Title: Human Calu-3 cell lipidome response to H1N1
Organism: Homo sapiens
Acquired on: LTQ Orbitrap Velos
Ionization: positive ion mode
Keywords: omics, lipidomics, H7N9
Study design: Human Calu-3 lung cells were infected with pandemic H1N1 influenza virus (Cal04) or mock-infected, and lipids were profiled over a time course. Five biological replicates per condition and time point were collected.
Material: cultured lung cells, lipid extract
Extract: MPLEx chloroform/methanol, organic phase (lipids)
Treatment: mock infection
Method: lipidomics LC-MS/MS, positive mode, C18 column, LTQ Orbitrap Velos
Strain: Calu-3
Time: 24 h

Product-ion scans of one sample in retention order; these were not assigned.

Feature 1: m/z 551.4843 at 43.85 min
533.4590 999
534.3865 629
238.2491 459
237.1511 260
239.2372 258
240.2745 220
493.1986 218
370.2159 135
477.4782 126
491.3927 102
508.5567 99
221.1591 96
476.4721 90
313.3679 88
542.8646 87
495.3644 81
369.2466 78
209.1288 73

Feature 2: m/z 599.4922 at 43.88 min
599.4945 999
313.2694 390
95.0845 213
109.0999 152
121.0997 129
339.2845 126
135.1151 104
123.1156 103
107.0843 99
93.0687 96
311.2539 80
119.0843 66
133.0994 64
105.0687 46
239.2340 46
163.1458 46
147.1147 45
149.1306 42

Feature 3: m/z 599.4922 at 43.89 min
313.1923 999
339.3091 322
311.2775 264
337.2674 131
581.4028 69
343.1917 49
317.1476 48
345.3502 42
541.4039 41
539.2367 39
525.4246 39
543.2646 33
243.2080 32
529.0098 32

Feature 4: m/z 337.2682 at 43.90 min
337.2695 999
95.0844 163
109.0999 105
123.1152 63
97.1001 60
121.0995 59
263.2334 49
133.0995 44
135.1151 44
161.1308 42
93.0689 41
107.0842 40
147.1149 40
119.0842 33
175.1459 31
137.1306 29
149.1305 29
245.2232 25

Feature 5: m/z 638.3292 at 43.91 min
184.0709 999
185.0743 306
582.2377 233
186.0752 149
526.1769 95
581.2330 36

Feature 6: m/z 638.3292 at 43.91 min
582.2474 999
184.0857 266
581.3263 232
185.0334 116
186.0512 82
620.3718 56
606.1208 37
621.3039 35

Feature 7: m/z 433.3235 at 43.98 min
98.9831 999
149.0216 300
210.9477 185
208.9500 100
212.9426 33
165.8332 32

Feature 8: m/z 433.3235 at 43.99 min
320.8996 999
275.0526 845
289.0831 806
322.9031 688
141.1143 478
127.0788 414
293.2398 202
307.1659 185
85.0463 131
210.9772 124
99.1355 106
318.9213 103
149.0628 79
415.3199 76
377.1206 70
321.9512 54
208.8759 46
416.3517 32

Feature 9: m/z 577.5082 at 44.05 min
577.5035 999
95.0844 144
121.0997 97
109.0999 97
97.1001 93
135.1151 74
184.0707 68
265.2491 60
237.2180 57
266.2523 55
123.1155 53
122.1030 49
238.2216 47
149.1304 46
136.1183 42
111.1152 38
96.0876 38
220.2106 27

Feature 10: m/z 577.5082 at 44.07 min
265.2361 999
559.4871 766
237.2039 653
266.2107 652
560.4453 603
238.1492 511
322.3466 403
503.6150 370
569.0098 338
267.2056 299
517.4341 289
184.0535 282
519.5543 236
520.4302 213
135.1150 207
248.2197 187
219.2362 161
293.3274 157

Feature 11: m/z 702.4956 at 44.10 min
183.9739 999
484.2540 220
643.4854 129
524.3941 87
685.3708 74
306.1660 44
503.3586 34

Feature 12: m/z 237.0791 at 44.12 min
116.9667 999
195.0337 892
134.9770 107
237.0801 32

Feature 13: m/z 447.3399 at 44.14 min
289.1076 999
429.2753 827
141.1408 789
307.2006 630
211.0154 338
391.2279 218
341.3063 200
431.1771 183
430.2852 170
389.2198 163
148.9660 136
412.4279 124
386.3354 117
387.3749 112
290.0519 99
306.2665 86
99.1247 82
357.4237 71

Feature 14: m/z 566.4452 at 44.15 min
548.5237 999
549.4305 843
506.4269 277
372.1432 210
507.4338 202
510.1099 202
505.5146 163
184.0513 157
557.1367 146
347.1170 142
521.4512 129
429.6882 126
522.3022 121
448.5415 116
309.1876 106
530.2893 104
453.2682 102
531.3305 101

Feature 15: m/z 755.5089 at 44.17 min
155.0085 999
337.2690 887
184.0709 738
339.2843 393
527.4743 318
146.9799 280
263.2339 169
109.0995 160
95.0844 156
572.4597 128
681.4786 126
265.2497 121
97.1001 120
185.0738 117
98.9833 116
245.2239 113
135.1155 100
133.0987 74

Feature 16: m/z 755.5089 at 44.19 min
737.5312 999
695.5846 423
681.4084 397
337.3004 313
663.5389 281
696.5369 276
339.3271 207
601.5580 136
569.5698 89
555.4344 83
697.5861 68
575.4220 66
567.2911 66
572.6215 59
709.2710 55
565.6419 54
263.2274 52
719.5734 47

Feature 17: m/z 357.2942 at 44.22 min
115.0377 999
316.8542 438
267.9672 86
326.8482 83
133.0484 75
287.0053 62
106.8866 52
339.0020 43
262.7546 40
298.8396 39
300.3004 39
98.9147 38
258.2704 36
247.0338 34

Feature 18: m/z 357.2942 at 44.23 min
245.1122 999
339.2449 288
114.9991 284
227.1020 209
133.0866 165
340.2555 100
265.2492 52
315.1491 45
297.2357 40
321.3393 37
229.1837 32

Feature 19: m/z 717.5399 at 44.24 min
183.9954 999
482.1776 346
699.5020 339
219.0865 223
217.0905 215
644.3861 149
523.5586 136
195.0076 108
700.4392 105
522.4495 62
659.6630 58
545.5571 46
484.0730 46
588.2382 45
643.5040 44
179.1691 42
708.5090 41
534.5024 40

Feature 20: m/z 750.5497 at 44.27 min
184.0710 999
750.5545 521
185.0747 38

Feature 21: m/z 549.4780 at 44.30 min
549.4805 999
95.0845 135
109.0999 101
121.0998 91
135.1151 86
123.1153 85
237.2184 70
239.2336 70
219.2080 65
137.1308 58
97.1001 52
149.1306 31
111.1156 26
139.1102 25
125.0948 22
313.2692 19
209.1869 17
221.2227 12

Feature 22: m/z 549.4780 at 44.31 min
237.2116 999
531.3064 999
313.2492 769
239.2132 691
219.1629 479
137.0689 207
265.1541 192
135.0482 190
293.1656 176
395.3607 175
221.2059 162
532.3522 157
540.2142 138
209.2151 135
540.8979 126
211.1354 121
123.1003 113
475.5516 97

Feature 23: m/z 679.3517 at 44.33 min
184.0710 999
185.0742 142
133.0841 120
626.2074 72
668.1210 66
480.1638 64
124.0849 62
292.2403 60
572.1613 55
147.9199 53
187.2379 49
609.2557 48

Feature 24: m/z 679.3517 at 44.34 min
662.5021 999
661.5519 723
184.1140 266
263.2496 258
635.4734 253
310.2168 236
660.4842 208
620.2844 183
596.0398 181
648.1270 171
430.9878 164
470.5698 151
413.3119 144
546.5031 144
419.3442 127
531.3184 125
295.1153 122
577.4097 117

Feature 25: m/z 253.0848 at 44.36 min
108.9252 999
168.9818 935
116.9666 697
195.0336 630
229.9201 325
132.9611 308
95.0845 184
150.9539 155
109.0998 134
126.9360 118
193.0000 112
123.1148 111
161.1319 102
150.9714 97
106.8846 95
97.1000 82

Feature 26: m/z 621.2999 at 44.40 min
565.1971 999
509.1648 412
433.1612 259
335.1612 200
271.1851 145
241.1725 96
603.4614 55
453.0928 54
565.8535 40
279.1000 39

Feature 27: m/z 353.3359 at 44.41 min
285.2274 999
335.2540 538
317.2771 125
156.0244 102
283.2872 87
309.0992 67
336.3497 60
344.7740 57
97.1208 52
307.1572 45
149.1200 44
109.0280 43
310.1104 42
275.3320 40
293.1779 39
297.2989 36
101.0677 35
311.0616 35

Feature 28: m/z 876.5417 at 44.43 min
818.7720 999
791.5123 861
817.7069 718
789.4500 552
816.5005 501
859.5380 364
504.2201 325
592.2603 322
858.7737 240
498.3642 227
300.9642 223
687.4529 204
836.7988 199
308.9157 196
756.7250 188
746.1285 184
539.3381 179
648.0899 171

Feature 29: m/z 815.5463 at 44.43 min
184.0709 999
264.2652 106
461.1981 57
463.2140 46
423.2687 46
185.0743 41
219.1717 40
424.2705 38
481.2299 35
124.9976 33
379.2013 31

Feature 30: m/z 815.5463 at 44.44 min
461.2749 999
463.2308 880
481.2884 155
479.3454 142
597.6289 123
184.0728 104
799.7079 95
424.4402 81
598.4490 78
798.5750 75
423.4007 73
757.5283 72
416.3649 58
654.6458 51
378.2492 47
631.7365 35
675.6780 34
359.4262 33

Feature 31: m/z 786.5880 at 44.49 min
184.0293 999
568.3890 905
768.5562 846
350.1241 273
727.5649 226
522.4728 147
743.5593 95
725.4071 76
569.3107 56
645.5781 49
546.4215 41
688.6367 38
730.7041 37
769.4336 35
185.1362 35

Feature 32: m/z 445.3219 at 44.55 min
177.0885 999
149.0214 711
179.0684 374
359.0194 163
427.3511 130
383.0849 118
156.1785 109
364.9646 107
359.8470 106
124.1656 94
114.8805 87

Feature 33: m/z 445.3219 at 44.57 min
429.1057 999
427.1616 657
287.2339 509
289.2134 335
307.2844 334
139.1571 237
177.1259 210
436.7208 146
141.1779 124
199.1475 87
428.2617 87
389.4562 82
341.0238 80
385.3387 70
414.1359 66
291.1997 64
403.3179 64
399.3472 63

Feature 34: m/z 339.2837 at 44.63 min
265.2733 999
247.1772 518
321.2570 483
135.0504 319
322.3653 282
149.1096 168
95.0721 158
121.1449 148
163.1492 140
111.1146 134
165.1926 110
304.2962 109
123.1286 96
137.1469 93
195.1719 91
125.0929 85
267.2941 82
97.1196 79

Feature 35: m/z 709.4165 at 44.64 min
482.4620 999
184.1839 257
692.7565 221
483.4166 214
591.3545 166
691.6381 137
559.3375 128
650.4954 127
649.6987 127
436.3375 124
580.5490 113
528.6646 104
531.7228 90
472.5286 87
381.8246 83
441.3586 81
274.2857 80
690.8296 74

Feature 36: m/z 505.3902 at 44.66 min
487.4578 999
488.3073 378
445.1889 326
447.1480 257
497.1501 235
429.1628 215
407.4247 174
500.5395 173
469.1958 167
356.9749 163
446.2624 122
489.1173 115
322.0753 113
411.4940 112
385.4629 111
486.3420 100
463.5513 97
275.1230 94

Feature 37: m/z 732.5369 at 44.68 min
184.0430 999
714.5186 103
715.5509 55
560.5648 38
570.1600 37
646.5562 36
482.4665 33
591.3995 30

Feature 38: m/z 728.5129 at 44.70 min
184.0430 999
669.5680 316
673.4465 227
668.6030 130
709.9192 109
714.5839 93
511.3316 71
446.2385 70
710.9481 58
607.1270 57
545.5046 44
488.2768 42
312.3405 40
625.2548 35
494.4966 34
334.2939 33

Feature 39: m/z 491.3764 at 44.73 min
473.4379 999
474.3867 384
431.4186 312
433.4059 191
155.0291 190
486.0077 120
341.7258 102
455.4352 97
415.2468 83
230.1714 80
403.3553 79
445.5093 72
406.1555 68
233.2080 64
429.4196 61
305.2833 61
446.3822 56
435.3046 55

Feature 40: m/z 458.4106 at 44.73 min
458.4145 999
174.1466 542
325.3061 271
156.1363 54
440.4048 28

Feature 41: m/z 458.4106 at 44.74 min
325.2744 999
174.0547 482
440.4553 113
326.2344 59
441.4059 50
156.0724 40

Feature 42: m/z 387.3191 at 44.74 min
95.0844 999
109.0999 681
97.1000 506
123.1153 420
105.0686 373
111.1155 285
267.2646 226
137.1307 207
121.0632 133
249.2539 100
151.1461 74
125.1310 48
179.1777 37
165.1616 36
369.3879 35

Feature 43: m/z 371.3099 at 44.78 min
259.1253 999
328.9797 383
241.1011 267
129.0326 238
146.9886 232
355.0401 204
353.1461 161
194.9909 85
294.9511 70
354.2188 58
111.0626 46
268.2732 38
311.0056 38

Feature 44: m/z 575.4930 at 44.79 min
575.4962 999
95.0845 616
121.0997 577
135.1151 510
109.0999 380
97.1002 375
123.1154 251
265.2491 245
237.2185 240
149.1304 238
111.1154 151
107.0844 136
219.2081 127
93.0689 119
137.1309 98
247.2381 88
163.1460 81
153.1252 48

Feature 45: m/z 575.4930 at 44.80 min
265.2539 999
237.1891 936
501.5008 321
321.2813 297
247.2852 269
219.1420 171
135.0085 149
293.2409 148
266.2883 145
149.1748 136
137.1250 93
519.5741 86
163.1779 77
502.4451 74
123.1378 70
238.2000 69
319.3620 56
121.1541 53

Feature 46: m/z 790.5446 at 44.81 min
772.2117 999
605.5199 994
731.5417 824
772.9561 568
183.9460 542
424.3852 407
747.4586 319
716.9144 273
787.6123 229
572.2179 228
253.8710 218
591.4628 212
371.6659 191
602.4865 186
369.7504 186
649.5309 185
239.2659 168
563.6196 168

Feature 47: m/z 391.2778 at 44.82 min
279.1176 999
148.9796 769
113.0953 278
261.1035 260
167.0087 160
373.3039 38

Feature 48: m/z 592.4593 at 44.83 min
104.1059 999
592.4620 268
184.0710 206
124.9984 37

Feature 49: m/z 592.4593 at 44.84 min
574.3817 999
575.4871 428
364.2832 301
515.3947 219
534.5856 175
451.5033 175
280.1757 143
584.1796 138
532.4523 133
533.4565 112
557.3318 103
505.4803 99
494.3065 88
531.4207 78
556.6482 72
184.0581 69
535.8967 52
547.3149 50

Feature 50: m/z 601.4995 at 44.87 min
314.2732 999
95.0844 819
109.0999 507
601.5067 501
315.2771 498
313.2693 457
119.0841 446
91.0532 419
105.0687 386
133.0996 279
96.0877 277
93.0690 266
121.0997 252
120.0876 237
117.0688 203
134.1031 191
204.1795 190
123.1153 183

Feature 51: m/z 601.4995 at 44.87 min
314.2285 999
313.2135 669
315.2721 522
269.0771 70
270.2115 67
583.3382 67
344.3140 63
271.3380 61
287.1604 51
272.2849 50
203.2126 46
320.1692 46
204.1257 40
481.3976 37
246.2502 36
312.3618 32
499.3574 32
584.3002 31

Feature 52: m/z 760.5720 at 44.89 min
184.0077 999
742.6335 326
619.5319 184
575.5826 48
743.5431 34
520.5188 33

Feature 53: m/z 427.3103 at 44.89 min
427.3130 999
111.0427 405
129.0531 300
101.0587 173
269.2052 27
415.7407 26
147.0649 26
184.0336 25
143.9726 23
292.6927 22
208.0146 20
235.2552 20
110.9907 19
425.1534 19
425.1191 19

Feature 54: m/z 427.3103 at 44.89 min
269.1218 999
287.2197 194
409.3459 159
128.9571 127
371.3124 34

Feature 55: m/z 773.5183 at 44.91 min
714.5084 999
184.0931 606
755.6506 291
756.7333 271
389.6853 257
522.5895 253
649.5543 209
538.6943 204
185.0065 203
627.6045 193
503.4525 181
221.1141 179
520.3170 178
745.2510 170
385.7318 170
527.6316 169
587.5087 161
719.6240 161

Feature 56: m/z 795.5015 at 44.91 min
339.2851 999
337.2697 852
457.2271 703
120.9647 643
459.2427 635
184.0708 381
359.2511 201
361.2662 127
195.0002 119
185.0750 50
95.0847 44
441.2340 31

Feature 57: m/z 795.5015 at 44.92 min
457.1703 999
459.2384 814
777.5444 94
339.3938 59
485.3804 37
457.8637 34

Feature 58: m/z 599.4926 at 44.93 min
313.2696 999
95.0845 464
599.4960 367
119.0842 274
109.0999 261
91.0532 234
105.0686 196
133.0997 188
203.1763 187
93.0688 145
121.0994 139
97.1000 130
123.1155 99
367.2793 91
147.1148 90
117.0684 86
239.2344 81
131.0836 80

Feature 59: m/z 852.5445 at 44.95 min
834.6268 999
698.1957 658
759.3075 523
691.2084 412
461.3050 377
584.0943 357
634.5573 354
734.2822 333
792.7030 330
529.9847 327
708.8933 316
793.7458 311
583.3293 307
550.3204 301
595.1204 293
768.0082 292
794.7499 289
756.6505 289

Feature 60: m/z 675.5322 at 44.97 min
675.5389 999
601.1806 263
352.1469 207
356.3212 205
389.4084 178
609.0990 172
140.1749 160
661.2065 154
172.0447 107
652.3581 107
443.5078 106
436.4970 106
349.2079 104
204.0644 98

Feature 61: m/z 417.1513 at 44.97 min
417.1536 999
228.9995 251
147.1150 186
361.0919 111
279.1107 58
305.0299 55
223.0488 52
215.1400 46
189.1611 24
165.0289 18
161.1304 16
147.0186 16
159.0783 15
271.2014 12
91.0531 11
215.0803 11
210.9897 10
133.0994 10

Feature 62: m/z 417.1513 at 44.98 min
361.1066 999
335.1884 542
279.1001 509
305.0046 265
215.1300 215
228.9701 174
223.0442 153
159.0767 56
271.3046 45
399.4580 35
147.0780 35

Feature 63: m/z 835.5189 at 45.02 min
776.6902 999
817.5398 630
711.7737 542
748.6538 540
575.5426 515
184.0768 508
553.0302 477
499.4831 466
494.3169 392
535.3680 320
663.6385 304
747.1643 248
497.3346 235
650.4514 233
364.7934 231
479.4030 227
536.5800 205
667.3622 196

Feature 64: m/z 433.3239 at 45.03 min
98.9830 999
210.9472 311
208.9500 233
149.0213 226
322.9143 48
320.9150 41

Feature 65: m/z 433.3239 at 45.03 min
320.9354 999
322.9089 699
289.2223 134
275.2970 103
141.0572 95
319.0027 95
210.9527 93
149.0263 59
127.1507 53
208.9887 52
322.0625 43
377.2623 43
415.3936 41
307.2852 34
324.0800 31

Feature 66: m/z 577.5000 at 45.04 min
577.5030 999
95.0845 991
109.1000 579
135.1151 528
121.0997 516
97.1000 473
123.1154 342
96.0878 281
93.0688 227
149.1305 225
122.1028 214
107.0843 204
110.1032 198
136.1185 198
111.1154 193
137.1305 183
98.1034 142
124.1188 124

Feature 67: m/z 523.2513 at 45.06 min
159.0784 999
107.0479 469
159.0187 256
131.0839 199
215.0802 80
131.0477 62
117.0685 54
145.0631 45
133.0632 44
144.0550 42
121.0633 34

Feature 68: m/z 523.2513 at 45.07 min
158.9823 999
214.9896 436
253.0341 369
131.0815 68
505.3418 58
467.2716 48
140.9936 30

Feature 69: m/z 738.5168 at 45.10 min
184.0708 999
155.0084 327
211.0337 147
185.0743 145
95.0845 69
98.9831 64
109.1000 57
121.0997 44
186.0749 35
93.0685 35
135.1149 35
136.9982 31

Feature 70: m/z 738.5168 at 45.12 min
476.3207 999
475.3259 719
601.7668 680
301.2611 434
455.3107 411
584.7334 347
528.7166 329
720.5360 316
211.1135 308
602.6168 292
419.2983 275
184.0585 270
664.4417 269
265.8692 261
340.1951 257
245.1920 253
672.6354 242
680.6489 238

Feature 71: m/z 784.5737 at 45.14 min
766.5980 999
184.0162 504
599.5623 365
725.6023 234
643.6259 134
767.4845 131
445.2880 81
446.2907 78
459.2452 71
544.3439 69
566.3223 46
728.5288 43
460.3290 41
686.6549 39
724.6245 39
601.3413 37

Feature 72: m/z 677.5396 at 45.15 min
184.0711 999
185.0746 278
186.0753 129
124.9984 33

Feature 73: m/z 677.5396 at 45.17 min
184.0724 999
185.0230 231
659.5056 202
186.0815 177
261.2239 119
573.3434 113
359.2707 110
325.0864 92
493.0212 91
461.8391 85
618.4862 83
492.0507 83
485.5010 80
526.1041 78
602.7620 76
523.1374 67
614.4587 66
669.1116 65

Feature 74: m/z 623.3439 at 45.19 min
339.3213 999
416.2320 760
417.2600 665
481.1837 493
567.3373 375
415.2299 278
337.1639 164
241.0094 161
566.3654 145
239.1591 137
240.1573 115
352.1838 110
283.1490 95
230.0902 95
605.6291 90
338.3240 82
227.1042 75
482.1677 72
